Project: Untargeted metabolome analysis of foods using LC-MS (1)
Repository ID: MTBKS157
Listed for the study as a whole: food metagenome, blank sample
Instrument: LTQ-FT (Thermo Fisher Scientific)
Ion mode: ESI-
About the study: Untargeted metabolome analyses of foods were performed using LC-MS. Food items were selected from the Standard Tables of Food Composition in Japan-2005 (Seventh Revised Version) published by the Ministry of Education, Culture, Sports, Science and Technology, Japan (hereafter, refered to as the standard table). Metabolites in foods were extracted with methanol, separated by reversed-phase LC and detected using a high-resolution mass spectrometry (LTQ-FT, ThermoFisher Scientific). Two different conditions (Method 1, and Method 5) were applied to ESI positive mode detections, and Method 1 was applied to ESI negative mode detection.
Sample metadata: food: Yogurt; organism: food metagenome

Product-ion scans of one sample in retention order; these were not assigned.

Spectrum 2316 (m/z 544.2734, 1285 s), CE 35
241.1812[0.31] 284.2079[0.10] 370.2895[0.15] 397.2568[0.25] 398.3975[0.06]
415.3373[1.00] 502.4395[0.13] 526.2035[0.19] 527.3582[0.90]

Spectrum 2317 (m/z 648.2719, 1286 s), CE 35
340.7572[0.23] 385.1519[0.24] 431.1403[1.00] 451.8081[0.14] 484.5684[0.25]
529.9522[0.28] 557.9507[0.22] 560.9283[0.96] 570.3411[0.20] 588.1456[0.90]
602.4926[0.09] 612.0535[0.25] 618.3350[0.37] 630.5531[0.08]

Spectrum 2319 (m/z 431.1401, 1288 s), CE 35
142.9121[0.04] 160.9631[1.00] 161.9661[0.33] 179.0551[0.26] 180.0826[0.16]
262.8110[0.07] 331.2273[0.06] 340.9338[0.34] 341.9532[0.12] 372.0433[0.07]
388.3371[0.51] 402.2316[0.07] 414.3436[0.08]

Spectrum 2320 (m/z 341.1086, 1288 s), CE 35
143.1448[0.18] 160.9759[1.00] 162.8281[0.28] 178.8439[0.65] 279.2573[0.11]

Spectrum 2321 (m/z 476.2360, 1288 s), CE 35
331.2419[0.05] 388.2963[0.26] 432.2435[1.00]

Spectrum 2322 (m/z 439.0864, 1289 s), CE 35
174.8774[0.12] 186.1548[0.21] 205.2596[0.17] 219.9445[0.32] 276.9705[0.18]
311.0020[0.27] 312.8382[0.18] 341.2476[0.22] 348.9167[1.00] 355.1574[0.31]
393.2892[0.19] 394.2669[0.31] 395.0467[0.66] 403.2029[0.22]

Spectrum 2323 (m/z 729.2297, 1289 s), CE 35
526.0899[0.34] 587.7031[0.36] 614.2628[1.00] 623.0385[0.19] 648.0065[0.11]
683.4261[0.11] 684.0424[0.08] 707.6217[0.67] 711.4561[0.20]

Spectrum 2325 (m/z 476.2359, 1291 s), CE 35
331.2261[0.05] 375.2945[0.05] 388.2712[0.36] 432.2556[1.00]

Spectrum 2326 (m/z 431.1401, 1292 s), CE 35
142.9713[0.06] 160.9812[0.89] 161.9701[0.29] 178.9913[0.28] 180.0944[0.12]
263.7074[0.07] 331.1244[0.09] 340.9044[0.16] 341.9367[0.14] 388.3135[1.00]
402.2919[0.06]

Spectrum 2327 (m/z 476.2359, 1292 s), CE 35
332.2126[0.04] 375.2275[0.06] 388.2740[0.29] 389.3358[0.23] 432.2464[0.99]
433.2521[1.00]

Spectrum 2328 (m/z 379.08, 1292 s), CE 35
113.1047[0.10] 143.0556[0.14] 161.0368[1.00] 161.9724[0.06] 163.0295[0.07]
179.0410[0.74] 234.1354[0.08] 263.0363[0.20] 281.0379[0.05] 290.8630[0.05]
295.2333[0.08] 304.9353[0.20] 332.8171[0.10] 341.1342[0.12]

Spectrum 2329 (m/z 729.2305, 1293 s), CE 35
324.1922[0.33] 536.3316[0.92] 561.4103[0.33] 565.5826[0.50] 629.0465[0.38]
640.8573[0.47] 658.4351[0.75] 667.4175[0.47] 683.1707[0.52] 684.1599[0.53]
689.4620[0.49] 692.0232[0.56] 709.1086[0.59] 711.2497[1.00]

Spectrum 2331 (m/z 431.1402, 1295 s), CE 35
161.0326[1.00] 178.9904[0.29] 262.8727[0.04] 280.8242[0.06] 341.0331[0.28]

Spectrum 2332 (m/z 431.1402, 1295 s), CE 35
161.0454[0.55] 162.0126[0.21] 178.9420[0.14] 180.0021[0.04] 263.7461[0.04]
331.1849[0.06] 341.1334[0.13] 341.8533[0.12] 388.3166[1.00] 402.3277[0.08]

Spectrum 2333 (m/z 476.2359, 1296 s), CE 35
331.2141[0.05] 332.2903[0.04] 388.3518[0.21] 389.2639[0.25] 432.3549[0.76]
433.3839[1.00]

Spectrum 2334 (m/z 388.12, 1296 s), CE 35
160.0778[0.05] 160.9441[0.21] 161.8805[0.19] 179.0444[0.04] 283.2509[0.18]
340.3378[0.08] 342.1763[0.61] 352.1753[0.09] 358.2397[1.00] 370.3322[0.65]

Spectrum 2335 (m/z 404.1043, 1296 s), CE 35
261.0931[0.35] 277.8809[0.21] 292.3253[0.18] 309.0209[0.32] 331.3091[0.16]
340.9087[0.20] 358.4194[0.16] 368.2292[1.00] 374.1269[0.27] 386.3860[0.56]

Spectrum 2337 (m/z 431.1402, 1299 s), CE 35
161.0040[1.00] 179.0096[0.30] 262.8065[0.05] 280.8896[0.04] 341.0705[0.32]

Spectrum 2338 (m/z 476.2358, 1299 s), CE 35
331.2643[0.05] 375.2159[0.05] 388.2718[0.23] 389.3179[0.27] 432.2412[0.86]
433.2475[1.00]

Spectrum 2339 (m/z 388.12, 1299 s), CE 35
143.0595[0.04] 160.8659[0.14] 161.9312[0.14] 283.2446[0.21] 295.2759[0.07]
313.2151[0.06] 314.1654[0.09] 340.3533[0.06] 342.1477[0.35] 358.2413[1.00]
370.3324[0.54]

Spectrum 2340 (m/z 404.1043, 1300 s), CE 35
249.0976[0.72] 303.0270[0.41] 360.0099[1.00] 386.1481[0.18]

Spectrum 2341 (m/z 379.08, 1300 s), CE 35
130.8652[0.06] 142.9821[0.14] 161.1219[1.00] 163.1794[0.13] 178.9825[0.47]
262.9091[0.06] 288.1404[0.06] 291.1793[0.05] 325.0527[0.05] 326.2521[0.08]
361.1563[0.06] 371.0345[0.12]

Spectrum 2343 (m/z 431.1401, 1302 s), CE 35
160.9361[1.00] 179.0029[0.29] 262.7225[0.05] 340.9835[0.23]

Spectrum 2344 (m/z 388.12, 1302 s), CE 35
129.9940[0.06] 161.1605[0.17] 162.1123[0.08] 178.9957[0.04] 283.1428[0.34]
340.0990[0.06] 341.9567[0.31] 358.3100[1.00] 370.3332[0.65]

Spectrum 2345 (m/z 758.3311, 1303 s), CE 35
326.2056[0.05] 696.3754[0.23] 714.3666[0.30] 740.3940[1.00]

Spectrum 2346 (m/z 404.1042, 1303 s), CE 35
316.2620[0.28] 358.1167[0.80] 367.8766[1.00] 375.1736[0.39] 386.3670[0.42]

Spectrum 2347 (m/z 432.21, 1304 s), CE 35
161.0224[0.30] 161.9953[0.19] 178.9832[0.08] 180.0398[0.06] 331.2252[0.24]
342.1994[0.08] 358.3371[0.05] 388.2659[1.00] 402.2820[0.06]

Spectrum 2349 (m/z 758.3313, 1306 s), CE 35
326.1093[0.08] 559.4754[0.06] 659.3000[0.04] 696.4857[0.33] 714.5034[0.28]
739.9168[0.15] 740.5266[1.00]

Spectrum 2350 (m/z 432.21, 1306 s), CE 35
160.9775[0.18] 161.9715[0.16] 178.9699[0.04] 331.2749[0.12] 341.9998[0.07]
388.3510[1.00]

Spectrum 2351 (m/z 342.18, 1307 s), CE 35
161.9920[0.48] 200.9185[0.40] 222.1498[0.28] 258.0712[0.20] 296.9106[1.00]
304.1085[0.61]

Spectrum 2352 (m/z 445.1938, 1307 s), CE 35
298.1609[0.38] 316.3080[0.71] 398.9678[0.05] 427.2804[1.00]

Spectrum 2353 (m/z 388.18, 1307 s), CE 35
161.1301[0.17] 162.0730[0.11] 283.2212[0.40] 295.1586[0.08] 313.3030[0.11]
314.2173[0.06] 340.2747[0.05] 341.2406[0.09] 342.0187[0.36] 358.3114[1.00]
370.1721[0.61]

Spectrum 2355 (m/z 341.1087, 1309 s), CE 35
169.1172[0.20] 178.9285[0.32] 181.2357[0.22] 196.9959[0.27] 212.8408[0.23]
220.9821[0.38] 226.1642[1.00] 227.2038[0.45] 243.0990[0.40] 247.8816[0.21]
269.0796[0.50] 283.2454[0.22] 297.0085[0.98] 322.6749[0.42]

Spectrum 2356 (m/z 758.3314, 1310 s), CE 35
326.2616[0.05] 696.4285[0.22] 714.4266[0.28] 740.3234[1.00]

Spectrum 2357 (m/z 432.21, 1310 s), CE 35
161.0358[0.18] 161.9995[0.12] 178.9875[0.05] 331.1889[0.16] 342.0669[0.09]
388.3183[1.00] 402.3803[0.04]

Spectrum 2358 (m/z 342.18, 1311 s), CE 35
180.0738[0.20] 200.9159[0.31] 253.1808[0.81] 257.0356[0.45] 295.8857[1.00]
312.1321[0.57] 324.2421[0.31]

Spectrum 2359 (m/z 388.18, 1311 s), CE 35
142.1421[0.05] 159.9244[0.06] 161.0016[0.14] 162.0668[0.10] 244.1425[0.05]
283.2289[0.36] 295.0995[0.06] 313.1983[0.14] 314.2345[0.05] 340.2264[0.06]
341.4039[0.12] 342.0850[0.38] 358.2275[1.00] 370.2478[0.56]

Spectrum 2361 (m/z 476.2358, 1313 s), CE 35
331.2636[0.04] 388.3007[0.34] 432.2654[1.00]

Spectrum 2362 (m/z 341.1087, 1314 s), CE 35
161.0810[1.00] 171.0878[0.05] 178.8938[0.19] 203.0900[0.10] 227.0406[0.04]
248.0215[0.21] 258.9936[0.14] 297.1866[0.15] 323.1992[0.20]

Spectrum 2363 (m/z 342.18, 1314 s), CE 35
143.1030[0.10] 201.0019[0.13] 215.8923[0.09] 242.1905[0.24] 253.8660[1.00]
297.9078[0.27] 307.3208[0.13] 324.0738[0.24] 325.0024[0.52]

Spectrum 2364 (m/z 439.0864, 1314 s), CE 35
259.2171[0.14] 284.0292[0.09] 289.3205[0.07] 327.0460[0.11] 349.0907[0.32]
367.3308[0.28] 368.9659[0.06] 378.9394[0.32] 393.1446[0.27] 394.9550[0.04]
403.2301[1.00]

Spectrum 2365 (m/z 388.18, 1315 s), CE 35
142.0811[0.11] 159.9355[0.05] 160.9875[0.29] 162.0002[0.30] 283.2292[0.20]
295.0745[0.06] 313.3016[0.07] 342.2310[0.28] 343.7622[0.14] 358.3304[1.00]
370.1924[0.29] 371.4548[0.07]

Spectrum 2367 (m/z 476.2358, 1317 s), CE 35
331.1840[0.05] 375.3240[0.04] 388.3600[0.32] 432.2966[1.00]

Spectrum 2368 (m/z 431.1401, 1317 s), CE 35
143.0233[0.04] 160.9928[0.47] 161.9072[0.24] 178.9770[0.13] 180.0905[0.05]
331.3358[0.08] 341.1813[0.10] 341.9738[0.14] 358.2025[0.04] 388.2636[1.00]

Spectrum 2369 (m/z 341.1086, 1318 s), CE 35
112.9408[0.15] 160.8547[1.00] 237.0862[0.10] 241.0092[0.06] 243.2505[0.28]
257.0484[0.08] 267.0849[0.04] 280.3069[0.11] 294.9799[0.32] 297.1038[0.22]
304.9667[0.05] 323.2318[0.28]

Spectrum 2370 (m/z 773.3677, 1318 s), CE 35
354.2373[0.04] 685.4105[0.11] 699.5638[0.04] 711.4293[0.08] 729.4106[1.00]
743.3759[0.07] 755.5270[0.07]

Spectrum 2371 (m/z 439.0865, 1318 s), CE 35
160.9417[0.16] 350.1277[0.04] 366.9954[0.17] 379.1913[0.05] 383.8814[0.05]
393.2506[0.06] 395.3409[0.04] 396.0806[0.08] 403.2252[1.00] 410.2959[0.05]
421.3920[0.06] 424.9459[0.22]

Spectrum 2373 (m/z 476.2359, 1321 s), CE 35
331.2689[0.04] 388.2660[0.34] 432.3044[1.00]

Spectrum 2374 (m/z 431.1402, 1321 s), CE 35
160.9353[0.53] 161.9657[0.30] 179.1275[0.22] 262.9673[0.04] 282.0024[0.04]
331.2405[0.15] 341.3799[0.05] 342.0869[0.27] 358.3987[0.05] 372.0763[0.06]
386.0318[0.06] 388.3103[1.00] 414.3422[0.09]

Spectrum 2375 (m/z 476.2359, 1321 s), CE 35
388.2648[0.07] 389.2830[0.22] 432.2950[0.26] 433.3348[1.00]

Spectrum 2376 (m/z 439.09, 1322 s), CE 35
161.0447[0.05] 292.0229[0.05] 333.3597[0.10] 352.8897[0.08] 355.1423[0.11]
393.1498[0.12] 403.2515[1.00] 415.6640[0.18] 421.4452[0.04]

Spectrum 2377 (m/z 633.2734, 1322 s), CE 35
504.4059[0.08] 514.2616[0.07] 571.3239[0.15] 585.1845[0.05] 586.9857[0.06]
589.3191[0.06] 615.3160[1.00]

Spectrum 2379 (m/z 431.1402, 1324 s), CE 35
160.9544[1.00] 179.0527[0.20] 340.9631[0.22]

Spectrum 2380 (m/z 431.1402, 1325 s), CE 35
143.9275[0.05] 161.0098[1.00] 161.9902[0.41] 178.9859[0.26] 180.0101[0.15]
282.1353[0.05] 306.1581[0.07] 331.3013[0.17] 341.2725[0.18] 342.0563[0.20]
384.1695[0.07] 388.2617[0.99] 402.3612[0.09] 414.0770[0.08]

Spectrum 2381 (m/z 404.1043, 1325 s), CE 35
193.2131[1.00] 215.0872[0.60] 257.1969[0.97] 283.9391[0.82] 317.7296[0.42]
320.0179[0.29] 359.9855[0.91] 361.3977[0.32] 386.0297[0.34]

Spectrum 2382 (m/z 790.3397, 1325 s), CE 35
594.5276[0.04] 682.2546[0.05] 702.4876[0.07] 726.2300[0.12] 746.4410[1.00]
772.4672[0.04]

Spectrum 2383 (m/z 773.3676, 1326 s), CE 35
354.2682[0.04] 557.2654[0.07] 672.2610[0.08] 685.3936[0.05] 711.6141[0.04]
729.4138[1.00] 743.5263[0.06]

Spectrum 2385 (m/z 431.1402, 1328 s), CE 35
161.0548[1.00] 178.9444[0.24] 262.9369[0.05] 340.9938[0.28]

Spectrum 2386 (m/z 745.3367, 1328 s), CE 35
581.1557[0.11] 612.3386[0.10] 630.5289[0.06] 674.1959[0.04] 709.3537[0.31]
710.3597[0.07] 727.3782[1.00]

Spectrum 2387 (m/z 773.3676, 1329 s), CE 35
354.1885[0.08] 685.4018[0.12] 699.3735[0.06] 711.6296[0.11] 729.4053[1.00]
755.3768[0.17]
